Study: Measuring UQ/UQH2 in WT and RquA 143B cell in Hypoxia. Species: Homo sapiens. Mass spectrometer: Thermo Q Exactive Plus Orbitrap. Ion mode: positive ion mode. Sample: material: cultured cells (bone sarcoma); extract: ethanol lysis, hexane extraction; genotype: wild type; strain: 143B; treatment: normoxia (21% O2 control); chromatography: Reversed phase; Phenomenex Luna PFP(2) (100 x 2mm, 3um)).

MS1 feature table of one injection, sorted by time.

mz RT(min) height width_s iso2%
618.643 9.00 6.8e4 2 -
739.566 9.00 4.2e4 23 -
796.536 9.01 2.1e5 2 -
804.578 9.02 7.0e4 1 -
618.648 9.02 7.2e4 3 -
704.579 9.02 5.2e4 14 -
896.723 9.02 4.9e4 12 -
788.507 9.03 5.2e4 15 -
814.542 9.04 8.2e4 15 -
618.640 9.04 5.9e4 1 -
626.594 9.05 4.5e4 1 -
796.536 9.07 1.9e5 2 -
618.639 9.08 6.9e4 2 -
823.521 9.08 5.8e4 1 -
802.480 9.08 5.2e4 4 -
626.598 9.08 4.9e4 1 -
869.796 9.08 4.5e4 3 -
618.640 9.10 5.4e4 2 -
626.599 9.11 5.0e4 3 -
802.455 9.11 4.7e4 2 -
890.501 9.11 4.2e4 2 -
618.650 9.15 6.7e4 4 -
605.547 9.15 5.9e4 3 -
638.629 9.17 4.4e4 2 -
794.569 9.19 4.4e4 1 -
616.643 9.19 2.0e5 26 -
899.754 9.19 5.4e4 3 -
869.816 9.20 9.7e4 15 -
886.778 9.20 8.0e4 16 -
871.724 9.20 4.7e4 6 -
814.550 9.20 7.4e4 1 -
618.647 9.20 6.0e4 3 -
797.541 9.21 1.1e5 1 -
605.546 9.21 5.7e4 5 -
835.621 9.21 4.6e4 26 -
796.514 9.22 2.7e5 13 -
885.780 9.22 1.2e5 14 -
814.545 9.22 8.0e4 4 -
870.812 9.22 6.9e4 16 -
626.603 9.22 4.9e4 13 -
605.531 9.23 6.8e4 9 -
704.582 9.25 5.3e4 14 -
814.538 9.28 7.1e4 3 -
638.628 9.28 4.9e4 24 -
618.648 9.31 6.2e4 4 -
617.646 9.32 5.7e4 2 -
798.531 9.33 6.7e4 25 -
617.635 9.34 5.1e4 1 -
616.643 9.35 1.8e5 2 -
772.498 9.35 7.4e4 1 -
704.583 9.37 5.1e4 8 -
982.272 9.37 5.6e4 19 -
981.275 9.38 5.6e4 18 -
617.636 9.38 4.5e4 2 -
616.629 9.39 1.6e5 2 -
980.272 9.41 5.9e4 17 -
798.537 9.42 5.5e4 1 -
626.600 9.42 5.4e4 7 -
638.634 9.42 4.2e4 1 -
798.530 9.46 7.6e4 4 -
893.702 9.46 7.4e4 87 -
605.531 9.46 7.2e4 6 -
617.635 9.46 5.9e4 8 -
629.615 9.46 5.5e4 24 -
871.708 9.46 5.2e4 18 -
859.758 9.46 4.6e4 13 -
606.554 9.46 4.6e4 3 -
803.913 9.48 8.6e4 80 -
618.638 9.50 5.7e4 4 -
617.646 9.50 5.8e4 2 -
605.547 9.51 6.0e4 2 -
835.621 9.51 4.3e4 7 -
925.757 9.55 4.6e4 35 67
919.717 9.55 4.4e4 16 -
616.642 9.55 2.3e5 19 -
895.712 9.55 1.1e5 39 -
814.545 9.55 9.5e4 20 -
605.547 9.55 7.7e4 2 -
618.643 9.55 6.5e4 4 -
626.605 9.55 5.0e4 13 -
630.771 9.55 4.7e4 74 -
856.598 9.55 4.6e4 3 -
991.868 9.55 4.3e4 16 -
824.459 9.55 4.2e4 13 -
617.635 9.56 5.9e4 2 -
834.494 9.56 5.2e4 51 -
789.520 9.56 5.0e4 14 -
802.912 9.56 1.3e5 80 -
606.540 9.56 4.2e4 4 -
617.647 9.61 5.2e4 3 -
983.825 9.61 4.9e4 1 -
605.548 9.62 6.5e4 2 -
871.711 9.63 4.9e4 6 -
617.635 9.63 5.2e4 2 -
638.631 9.64 4.3e4 6 -
617.646 9.64 5.6e4 2 -
981.824 9.66 1.6e5 10 -
618.650 9.67 5.7e4 4 -
983.831 9.68 5.7e4 5 -
617.635 9.68 5.0e4 2 -
